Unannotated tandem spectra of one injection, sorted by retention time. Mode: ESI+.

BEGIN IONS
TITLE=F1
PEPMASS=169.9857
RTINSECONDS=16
100.024 10
155.970 13
169.987 100
END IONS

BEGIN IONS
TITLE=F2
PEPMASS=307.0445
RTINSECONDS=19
84.042 15
99.039 15
104.110 16
112.897 24
152.028 14
162.111 24
169.984 30
170.032 12
174.128 16
175.117 25
176.041 12
181.999 23
207.017 12
216.079 16
240.099 11
265.029 12
305.165 17
307.044 100
END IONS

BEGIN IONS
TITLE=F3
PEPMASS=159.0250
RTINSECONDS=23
85.011 32
86.993 98
87.994 29
89.992 17
94.045 16
96.987 28
103.025 100
105.002 77
105.020 20
113.008 35
121.035 27
123.012 95
125.004 17
131.019 51
133.033 57
148.031 15
149.029 70
151.045 18
END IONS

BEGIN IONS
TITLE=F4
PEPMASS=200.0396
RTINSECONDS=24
85.013 11
86.992 32
103.025 36
105.004 100
113.008 12
121.033 21
122.034 12
123.014 56
131.017 85
132.015 17
136.063 16
149.029 63
150.030 34
151.026 18
170.994 19
174.987 14
177.025 23
187.034 11
END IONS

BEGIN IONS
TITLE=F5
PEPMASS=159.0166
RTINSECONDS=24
85.013 10
86.992 42
105.002 61
106.999 23
113.009 33
117.988 16
120.031 16
121.034 43
123.013 100
124.013 15
125.015 16
131.016 32
133.030 11
137.026 10
146.994 11
149.029 48
149.068 10
159.013 12
END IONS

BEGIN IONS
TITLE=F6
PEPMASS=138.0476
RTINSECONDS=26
75.047 4
82.039 20
92.025 15
94.039 30
95.041 7
110.034 100
112.049 7
114.022 4
115.999 4
119.034 89
120.035 12
128.044 4
138.048 43
END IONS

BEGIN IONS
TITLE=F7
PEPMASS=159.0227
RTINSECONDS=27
83.046 14
85.012 24
86.991 57
90.997 14
98.987 20
100.074 17
101.060 36
102.021 20
103.022 41
105.003 17
106.001 16
107.007 14
107.090 22
123.014 97
124.013 17
125.007 22
131.020 100
149.033 21
END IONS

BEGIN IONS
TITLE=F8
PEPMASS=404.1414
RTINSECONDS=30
136.061 100
137.047 9
137.063 10
268.104 10
END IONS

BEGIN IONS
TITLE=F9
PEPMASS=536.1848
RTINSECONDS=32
136.061 100
137.046 38
268.103 17
269.103 4
END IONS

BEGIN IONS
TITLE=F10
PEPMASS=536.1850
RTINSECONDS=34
136.061 100
137.044 32
268.103 13
END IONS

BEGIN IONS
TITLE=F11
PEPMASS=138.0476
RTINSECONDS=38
82.040 44
84.080 5
92.026 8
94.040 37
95.047 7
110.034 100
111.037 16
111.125 6
119.034 55
120.041 7
136.060 5
138.048 38
END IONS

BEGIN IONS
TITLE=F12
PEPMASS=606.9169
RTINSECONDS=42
113.041 6
116.014 12
131.050 6
136.061 100
137.047 10
137.068 12
172.950 5
202.071 10
223.033 7
235.040 5
268.892 7
315.949 7
330.852 7
347.850 7
348.859 6
436.055 6
463.937 5
606.923 6
END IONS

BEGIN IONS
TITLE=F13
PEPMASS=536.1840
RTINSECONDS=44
136.061 100
137.045 64
268.103 15
END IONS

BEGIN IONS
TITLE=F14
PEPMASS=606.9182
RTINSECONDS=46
97.028 10
119.032 5
136.061 100
137.049 6
137.061 9
138.061 7
164.054 16
228.031 5
230.048 6
268.882 6
276.983 5
329.823 5
329.967 6
364.136 5
464.905 6
480.953 7
560.905 16
578.918 5
END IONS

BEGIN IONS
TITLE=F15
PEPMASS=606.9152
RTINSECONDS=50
103.043 8
136.062 100
153.041 8
159.030 10
164.054 14
171.034 8
229.087 8
268.897 15
281.077 8
346.987 7
348.860 13
357.912 11
365.873 7
374.168 8
443.851 7
464.894 11
475.891 8
560.908 9
END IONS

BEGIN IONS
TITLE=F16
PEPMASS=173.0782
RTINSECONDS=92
84.079 11
84.960 100
90.905 16
96.986 8
110.071 12
112.075 11
115.980 7
126.922 11
138.991 5
149.025 10
155.110 16
162.001 11
END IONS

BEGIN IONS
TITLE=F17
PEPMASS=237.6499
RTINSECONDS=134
84.080 100
85.083 4
86.095 5
88.036 6
111.089 4
112.077 5
129.101 30
130.087 4
184.112 5
226.120 7
END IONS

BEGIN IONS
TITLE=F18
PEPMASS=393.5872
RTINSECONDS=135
98.983 7
119.035 4
136.062 100
137.063 5
148.062 4
172.087 11
178.072 5
198.066 5
216.078 7
243.087 9
341.125 5
348.069 5
END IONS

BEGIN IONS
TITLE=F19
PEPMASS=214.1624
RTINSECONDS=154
75.028 5
77.004 10
77.040 6
79.021 100
93.039 15
93.072 6
95.015 6
95.086 5
97.029 6
102.970 5
107.051 5
107.083 4
109.099 6
117.073 5
173.139 7
191.152 5
214.161 5
END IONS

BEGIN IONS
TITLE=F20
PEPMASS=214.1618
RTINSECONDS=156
75.026 21
77.009 12
79.021 100
79.051 10
81.069 9
83.049 10
85.047 8
95.014 22
97.061 8
99.058 8
117.071 8
148.930 10
155.127 8
173.134 12
174.137 8
191.145 24
195.021 10
209.156 13
END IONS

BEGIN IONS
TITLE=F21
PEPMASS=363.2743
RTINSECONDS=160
79.052 9
84.080 8
97.062 6
107.081 5
121.014 10
137.006 21
139.008 5
139.023 7
140.023 6
153.004 21
155.019 27
157.012 7
157.998 7
171.013 100
172.015 8
173.011 21
361.204 5
363.270 8
END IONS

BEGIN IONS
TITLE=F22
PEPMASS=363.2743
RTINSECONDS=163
75.025 7
84.077 5
93.036 10
117.072 5
121.013 11
137.007 25
139.026 4
153.002 30
154.003 6
155.019 44
155.085 4
156.997 9
171.013 100
172.013 12
173.012 12
189.023 4
251.150 5
END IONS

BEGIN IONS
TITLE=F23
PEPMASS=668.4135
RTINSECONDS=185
86.096 25
124.999 23
184.073 100
185.076 7
END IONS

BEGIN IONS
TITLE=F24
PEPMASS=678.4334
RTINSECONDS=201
86.096 26
124.999 24
184.073 100
185.075 7
END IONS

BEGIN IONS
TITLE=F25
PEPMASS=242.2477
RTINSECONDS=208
75.061 6
85.060 4
94.033 6
102.090 11
130.122 5
138.057 6
143.082 3
144.135 2
149.009 4
242.249 100
END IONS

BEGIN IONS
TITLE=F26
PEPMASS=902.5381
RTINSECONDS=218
86.096 14
124.999 11
184.073 100
185.076 6
END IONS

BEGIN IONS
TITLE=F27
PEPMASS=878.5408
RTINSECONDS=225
86.096 18
124.999 12
184.073 100
185.075 8
END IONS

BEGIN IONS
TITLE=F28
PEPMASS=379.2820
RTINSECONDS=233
81.068 12
86.097 20
93.017 9
107.044 10
117.071 8
124.998 35
182.092 11
184.072 30
190.092 9
190.987 9
199.023 7
199.962 10
231.952 5
264.271 17
322.156 7
377.181 8
377.324 9
379.281 100
END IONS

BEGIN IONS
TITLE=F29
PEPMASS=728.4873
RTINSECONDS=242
86.096 23
124.999 21
184.073 100
185.076 5
728.491 4
END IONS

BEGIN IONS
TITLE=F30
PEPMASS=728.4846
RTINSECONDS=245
86.095 20
124.999 19
184.073 100
185.077 4
END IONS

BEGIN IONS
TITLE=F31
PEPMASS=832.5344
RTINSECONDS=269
86.096 20
124.999 15
184.073 100
185.076 5
END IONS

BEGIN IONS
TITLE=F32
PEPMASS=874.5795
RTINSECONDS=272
86.096 16
124.999 12
184.073 100
185.076 6
END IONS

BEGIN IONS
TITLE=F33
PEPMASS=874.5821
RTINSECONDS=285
86.096 16
124.999 12
184.073 100
185.076 6
END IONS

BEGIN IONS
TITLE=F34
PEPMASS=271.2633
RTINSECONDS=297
77.039 13
79.054 12
85.102 22
86.102 9
89.057 16
95.084 9
101.060 12
117.091 8
122.101 11
126.094 7
131.106 9
135.119 13
201.184 10
269.232 8
271.264 100
END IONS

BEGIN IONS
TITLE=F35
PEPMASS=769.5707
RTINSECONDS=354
79.054 4
86.096 25
125.000 19
184.073 100
185.075 8
766.571 5
END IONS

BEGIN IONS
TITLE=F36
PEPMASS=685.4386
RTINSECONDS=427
147.117 23
184.078 16
250.972 6
251.130 6
304.286 11
311.268 6
327.083 16
383.137 7
384.146 10
440.205 6
441.206 11
495.269 10
552.339 6
609.394 8
666.467 10
683.142 7
683.527 7
685.440 100
END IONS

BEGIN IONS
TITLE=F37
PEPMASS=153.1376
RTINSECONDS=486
95.048 10
153.138 100
END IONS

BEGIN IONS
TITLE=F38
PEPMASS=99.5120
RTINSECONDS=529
74.929 33
84.946 39
88.006 56
88.063 41
88.104 61
92.947 99
94.960 16
97.009 100
98.007 57
END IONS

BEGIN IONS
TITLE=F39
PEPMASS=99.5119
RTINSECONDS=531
74.936 20
88.005 31
93.955 21
97.010 100
97.059 6
END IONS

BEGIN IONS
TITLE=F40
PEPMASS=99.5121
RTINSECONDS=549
74.936 14
79.016 11
84.003 20
85.939 8
88.003 18
93.007 15
96.012 18
97.011 100
END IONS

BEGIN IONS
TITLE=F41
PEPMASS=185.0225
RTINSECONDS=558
75.941 13
83.973 12
84.959 100
93.958 10
95.047 12
102.971 44
112.955 11
113.963 16
116.971 83
116.996 16
117.978 42
118.926 10
118.964 17
126.968 24
128.949 12
132.977 22
134.989 14
136.950 10
END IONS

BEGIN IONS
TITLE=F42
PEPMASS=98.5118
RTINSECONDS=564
74.999 8
80.930 7
84.003 18
86.079 5
87.003 100
90.947 18
93.008 21
96.011 72
END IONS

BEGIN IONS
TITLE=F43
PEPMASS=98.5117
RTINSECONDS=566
74.997 10
77.978 6
84.003 45
87.005 100
90.948 89
93.007 8
96.009 62
97.009 17
END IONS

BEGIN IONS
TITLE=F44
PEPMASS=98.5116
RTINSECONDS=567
76.000 10
84.003 16
87.003 62
89.947 7
90.949 24
96.009 100
END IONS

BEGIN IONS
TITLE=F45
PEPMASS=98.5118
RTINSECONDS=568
74.997 34
77.999 12
84.001 10
84.937 4
86.973 10
87.002 51
89.949 14
90.947 100
93.007 12
95.009 7
95.975 10
96.010 81
96.087 5
END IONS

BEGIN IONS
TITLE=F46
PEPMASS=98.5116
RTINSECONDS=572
77.998 42
84.003 29
84.022 37
87.003 100
88.946 22
90.947 59
96.009 67
97.010 25
END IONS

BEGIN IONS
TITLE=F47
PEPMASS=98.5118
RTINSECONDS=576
84.002 29
87.003 37
90.947 100
96.010 93
END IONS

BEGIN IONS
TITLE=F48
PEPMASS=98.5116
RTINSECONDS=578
86.007 23
87.005 28
88.004 22
90.912 11
96.009 100
END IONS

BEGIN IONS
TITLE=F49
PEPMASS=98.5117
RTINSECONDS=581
86.003 51
87.003 79
88.097 15
90.951 100
93.013 78
96.011 82
END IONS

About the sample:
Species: Mus musculus
Mass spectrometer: maXis
Health: uninfected control
Material: heart tissue
Dataset: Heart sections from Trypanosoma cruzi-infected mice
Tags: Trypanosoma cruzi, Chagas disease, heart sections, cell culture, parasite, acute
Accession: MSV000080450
